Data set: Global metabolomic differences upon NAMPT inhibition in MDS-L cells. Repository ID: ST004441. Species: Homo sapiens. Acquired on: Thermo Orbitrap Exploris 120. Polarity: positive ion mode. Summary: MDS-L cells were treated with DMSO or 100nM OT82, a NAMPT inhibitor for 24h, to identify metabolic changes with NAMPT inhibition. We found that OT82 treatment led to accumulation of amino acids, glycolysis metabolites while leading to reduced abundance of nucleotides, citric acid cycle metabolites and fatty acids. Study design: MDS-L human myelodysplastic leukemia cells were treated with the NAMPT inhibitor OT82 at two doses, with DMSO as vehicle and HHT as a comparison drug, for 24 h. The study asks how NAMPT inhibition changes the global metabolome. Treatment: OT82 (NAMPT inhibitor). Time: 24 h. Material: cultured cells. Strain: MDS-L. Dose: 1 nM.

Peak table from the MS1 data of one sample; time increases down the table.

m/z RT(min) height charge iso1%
99.056 2.14 2.0e5 - -
314.305 2.14 1.8e5 1 21
327.008 2.14 1.7e5 - -
329.005 2.14 1.7e5 - -
101.071 2.14 1.6e5 - -
90.008 2.14 1.5e5 - -
217.180 2.14 6.5e4 - -
286.310 2.14 5.7e4 - -
383.259 2.14 3.9e4 - -
304.894 2.14 3.1e5 - -
158.964 2.14 2.8e5 - -
198.185 2.14 2.6e5 - -
298.347 2.14 2.5e5 1 25
322.259 2.14 7.6e4 - -
305.209 2.14 4.8e4 - -
298.238 2.14 4.7e4 - -
404.220 2.15 1.7e5 1 34
507.256 2.15 1.3e5 1 52
194.154 2.15 7.4e4 - -
486.364 2.15 4.7e4 - -
284.910 2.15 3.9e4 - -
281.295 2.15 3.7e5 - -
823.380 2.15 1.9e5 1 53
253.180 2.15 4.9e4 - -
119.085 2.16 4.6e5 - -
299.149 2.16 4.5e5 - -
515.136 2.16 4.3e5 1 39
135.080 2.16 4.1e5 - -
256.582 2.16 2.9e5 - -
649.775 2.16 2.6e5 - -
446.254 2.16 2.3e5 1 28
174.128 2.16 1.8e5 - -
573.169 2.16 1.5e5 - -
495.152 2.16 1.5e5 - -
537.119 2.16 1.4e5 - -
254.585 2.16 1.3e5 - -
483.249 2.16 1.3e5 - -
502.280 2.16 1.0e5 - -
68.993 2.16 9.6e4 - -
138.995 2.16 7.4e4 - -
135.079 2.16 7.0e4 - -
217.105 2.16 5.7e4 - -
401.287 2.16 5.0e4 - -
237.185 2.16 4.7e4 - -
340.321 2.16 2.6e5 - -
165.076 2.16 2.6e5 - -
271.188 2.16 2.4e5 - -
244.074 2.16 1.3e5 - -
177.055 2.16 9.4e4 - -
234.071 2.16 9.2e4 - -
151.112 2.16 7.3e4 - -
277.095 2.16 1.9e5 - -
295.191 2.16 1.8e5 - -
402.358 2.17 1.7e5 - -
641.156 2.17 1.4e5 - -
113.071 2.17 2.6e5 - -
83.208 2.17 2.5e5 - -
180.990 2.17 1.2e5 - -
90.507 2.18 1.8e5 - -
134.097 2.18 1.7e5 - -
134.095 2.18 1.7e5 - -
75.100 2.18 1.0e5 - -
240.269 2.18 5.1e5 1 15
701.629 2.18 1.5e5 - -
699.632 2.19 3.3e5 - -
172.170 2.19 1.9e5 - -
209.946 2.19 1.4e5 - -
372.882 2.20 1.8e5 - -
440.869 2.20 1.3e5 - -
158.964 2.20 3.9e5 - -
112.519 2.20 7.3e4 - -
119.086 2.20 1.5e5 - -
128.904 2.20 8.5e4 - -
67.042 2.21 1.3e5 - -
725.532 2.21 1.1e5 - -
80.948 2.21 1.1e5 - -
109.524 2.21 6.7e4 - -
167.999 2.21 6.2e4 - -
111.522 2.21 1.3e5 - -
451.209 2.21 1.2e5 - -
278.209 2.21 1.1e5 - -
706.539 2.21 8.6e4 - -
759.573 2.21 8.6e4 - -
780.552 2.21 8.5e4 - -
139.963 2.21 5.8e4 - -
187.126 2.21 4.8e4 - -
586.453 2.21 4.3e4 - -
426.358 2.22 2.2e5 - -
88.509 2.22 1.1e5 - -
118.086 2.22 1.0e5 - -
90.008 2.22 1.0e5 - -
191.143 2.22 7.6e4 - -
89.008 2.22 6.8e4 - -
544.405 2.22 6.1e4 - -
415.303 2.22 5.8e4 - -
112.520 2.22 5.4e4 - -
746.606 2.22 4.7e4 - -
784.584 2.22 1.0e5 - -
352.291 2.22 9.0e4 - -
163.991 2.22 8.7e4 - -
366.337 2.22 8.6e4 - -
500.379 2.22 8.3e4 - -
112.528 2.22 7.7e4 - -
811.604 2.22 6.0e4 - -
132.102 2.22 5.7e4 - -
168.919 2.22 5.0e4 - -
372.347 2.23 1.7e5 - -
183.080 2.23 1.5e5 - -
328.357 2.23 1.4e5 - -
74.060 2.23 1.1e5 - -
399.764 2.23 9.4e4 - -
183.988 2.23 8.1e4 - -
430.259 2.23 7.4e4 - -
610.184 2.23 6.7e4 - -
361.222 2.23 6.1e4 - -
108.068 2.23 5.9e4 - -
256.300 2.23 5.2e4 - -
174.953 2.23 3.9e4 - -
132.035 2.23 2.9e4 - -
358.347 2.23 2.3e5 - -
381.131 2.23 1.6e5 - -
346.347 2.23 1.5e5 1 29
207.018 2.23 1.0e5 - -
329.230 2.23 8.3e4 - -
750.543 2.23 7.9e4 - -
315.123 2.23 7.6e4 - -
155.994 2.23 5.5e4 - -
535.288 2.23 5.4e4 - -
306.895 2.23 5.2e4 - -
351.215 2.23 5.2e4 - -
454.374 2.23 4.8e4 - -
832.584 2.23 4.4e4 - -
328.285 2.23 4.4e4 - -
267.196 2.23 3.3e4 - -
200.001 2.23 3.2e4 - -
237.185 2.23 2.8e4 - -
149.060 2.24 1.2e5 - -
186.981 2.24 1.0e5 - -
751.310 2.24 9.0e4 1 42
417.282 2.24 5.7e4 - -
353.079 2.24 5.6e4 - -
734.564 2.24 4.5e4 - -
412.327 2.24 3.8e4 - -
120.026 2.24 3.5e4 - -
430.841 2.24 3.5e4 - -
707.542 2.24 3.3e4 - -
302.233 2.24 4.4e5 - -
330.264 2.24 3.0e5 1 21
285.206 2.24 1.7e5 - -
323.162 2.24 8.6e4 - -
205.159 2.24 6.0e4 - -
536.166 2.24 5.7e4 - -
373.256 2.24 4.7e4 - -
227.201 2.24 4.3e4 - -
187.148 2.24 3.4e4 - -
209.013 2.24 3.3e4 - -
752.559 2.24 3.3e4 - -
474.285 2.25 1.5e5 1 38
249.182 2.25 7.2e4 - -
446.254 2.25 6.4e4 - -
376.357 2.25 4.4e4 - -
230.211 2.25 4.0e4 - -
314.269 2.25 3.7e4 - -
807.572 2.25 3.5e4 - -
181.988 2.25 3.4e4 - -
488.301 2.25 7.2e4 1 35
343.212 2.25 5.0e4 - -
361.233 2.25 4.9e4 - -
281.248 2.25 4.8e4 - -
344.289 2.25 3.3e4 - -
389.727 2.25 3.2e4 - -
367.246 2.25 3.1e4 - -
756.551 2.25 3.1e4 - -
83.060 2.25 4.6e5 - -
391.165 2.25 4.1e5 1 18
99.055 2.25 4.1e5 - -
370.355 2.25 2.7e5 - -
184.986 2.25 2.0e5 - -
140.082 2.25 1.9e5 - -
369.182 2.25 1.5e5 - -
386.209 2.25 1.3e5 1 29
98.071 2.25 7.4e4 - -
726.561 2.25 7.2e4 - -
122.071 2.25 6.5e4 - -
299.258 2.25 6.2e4 - -
291.193 2.25 4.4e4 - -
136.087 2.25 4.0e4 - -
465.225 2.25 3.9e4 - -
830.568 2.25 3.9e4 - -
129.128 2.25 3.8e4 - -
788.612 2.25 3.3e4 - -
325.236 2.25 2.8e4 - -
450.217 2.26 2.0e5 1 21
427.141 2.26 1.7e5 1 23
99.014 2.26 1.3e5 - -
193.122 2.26 1.0e5 - -
199.169 2.26 8.2e4 - -
768.552 2.26 4.8e4 - -
405.159 2.26 4.8e4 - -
442.319 2.26 2.9e4 - -
